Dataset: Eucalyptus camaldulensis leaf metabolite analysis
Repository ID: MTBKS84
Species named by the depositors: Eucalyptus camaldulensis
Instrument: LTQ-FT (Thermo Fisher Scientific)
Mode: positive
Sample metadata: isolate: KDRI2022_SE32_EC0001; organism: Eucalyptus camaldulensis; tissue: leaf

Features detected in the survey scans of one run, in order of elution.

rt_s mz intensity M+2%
1963 675.192 1.8e4 -
1964 393.189 5.8e4 -
1964 350.209 3.2e4 -
1964 609.272 1.5e4 -
1964 388.234 1.5e4 -
1964 670.235 1.1e4 -
1966 333.191 4.4e4 -
1966 725.338 1.7e4 -
1968 355.164 6.5e4 -
1968 589.347 6.2e4 -
1968 351.221 5.4e4 -
1968 350.210 4.5e4 -
1968 688.246 3.5e4 -
1968 350.222 2.9e4 -
1968 450.198 2.3e4 -
1968 455.153 2.1e4 -
1968 665.376 1.8e4 -
1968 441.177 1.2e4 -
1968 625.277 1.2e4 -
1968 227.099 1.2e4 -
1968 461.202 1.1e4 -
1970 355.177 4.1e4 -
1970 544.276 2.9e4 -
1970 436.218 2.5e4 -
1970 481.169 1.9e4 -
1970 687.325 1.8e4 -
1970 693.202 1.8e4 -
1970 417.144 1.6e4 -
1970 249.206 1.2e4 -
1972 333.191 3.3e4 -
1972 527.250 3.1e4 -
1972 549.232 2.6e4 -
1972 419.192 2.2e4 -
1972 469.265 1.6e4 -
1972 433.171 1.5e4 -
1972 843.457 1.3e4 -
1972 725.302 1.0e4 -
1974 378.025 2.6e4 -
1974 486.292 2.4e4 -
1974 393.116 1.1e4 -
